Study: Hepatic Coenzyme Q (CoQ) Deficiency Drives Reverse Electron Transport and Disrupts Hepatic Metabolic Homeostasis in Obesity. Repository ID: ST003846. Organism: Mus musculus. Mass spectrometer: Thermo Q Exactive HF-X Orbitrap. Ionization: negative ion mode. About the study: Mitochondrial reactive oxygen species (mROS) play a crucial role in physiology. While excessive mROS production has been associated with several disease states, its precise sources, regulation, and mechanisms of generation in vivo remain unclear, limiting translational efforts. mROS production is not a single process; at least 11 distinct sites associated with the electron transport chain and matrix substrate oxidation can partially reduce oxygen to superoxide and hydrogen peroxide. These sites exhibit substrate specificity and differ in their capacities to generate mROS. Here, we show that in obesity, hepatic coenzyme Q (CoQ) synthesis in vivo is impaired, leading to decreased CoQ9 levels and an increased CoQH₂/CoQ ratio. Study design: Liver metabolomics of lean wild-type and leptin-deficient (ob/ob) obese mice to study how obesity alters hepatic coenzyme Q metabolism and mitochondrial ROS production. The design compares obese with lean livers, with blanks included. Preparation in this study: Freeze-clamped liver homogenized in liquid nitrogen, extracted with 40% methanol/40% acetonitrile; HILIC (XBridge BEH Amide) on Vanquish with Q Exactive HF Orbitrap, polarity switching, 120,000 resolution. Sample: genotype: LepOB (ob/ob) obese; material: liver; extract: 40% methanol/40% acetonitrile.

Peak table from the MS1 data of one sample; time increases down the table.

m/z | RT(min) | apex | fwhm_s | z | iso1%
173.958 | 0.27 | 3.4e4 | 17 | - | -
216.944 | 0.27 | 1.6e4 | 23 | - | -
158.910 | 0.33 | 7.6e4 | 8 | - | -
182.922 | 0.33 | 3.4e4 | 13 | - | -
141.047 | 0.33 | 2.1e4 | 14 | - | -
76.970 | 0.35 | 9.1e4 | 42 | - | -
180.943 | 0.35 | 2.0e4 | 9 | - | -
158.911 | 0.40 | 7.5e4 | 16 | - | -
140.987 | 0.47 | 1.9e4 | 9 | - | -
141.047 | 0.57 | 1.7e4 | 9 | - | -
217.062 | 0.62 | 1.7e4 | 34 | - | -
141.047 | 0.65 | 2.2e4 | 21 | - | -
158.911 | 0.70 | 7.4e4 | 9 | - | -
158.910 | 0.82 | 9.5e4 | 6 | - | -
180.943 | 0.90 | 3.6e4 | 38 | - | -
414.985 | 0.90 | 2.7e4 | 62 | - | -
290.971 | 0.90 | 2.0e4 | 37 | - | -
328.984 | 0.90 | 1.7e4 | 68 | - | -
116.973 | 0.92 | 6.8e4 | 44 | - | -
142.996 | 0.94 | 2.6e4 | 61 | - | -
254.961 | 0.97 | 2.7e4 | 70 | - | -
251.839 | 0.97 | 2.3e4 | 64 | - | -
238.757 | 0.99 | 2.2e4 | 57 | - | -
236.759 | 1.02 | 1.1e5 | 61 | - | -
178.944 | 1.02 | 9.5e4 | 63 | - | -
158.910 | 1.02 | 8.7e4 | 14 | - | -
176.984 | 1.02 | 7.2e4 | 27 | - | -
118.970 | 1.02 | 2.1e4 | 65 | - | -
154.948 | 1.04 | 1.2e5 | 66 | - | -
204.971 | 1.04 | 5.0e4 | 68 | - | -
196.995 | 1.04 | 4.9e4 | 63 | - | -
95.980 | 1.04 | 3.5e4 | 68 | - | -
263.013 | 1.04 | 2.7e4 | 65 | - | -
286.974 | 1.04 | 2.1e4 | 68 | - | -
264.926 | 1.04 | 1.7e4 | 70 | - | -
216.924 | 1.04 | 1.6e4 | 55 | - | -
76.970 | 1.06 | 1.1e5 | 11 | - | -
322.968 | 1.06 | 5.9e4 | 68 | - | -
246.981 | 1.06 | 5.2e4 | 68 | - | -
173.958 | 1.06 | 5.0e4 | 52 | - | -
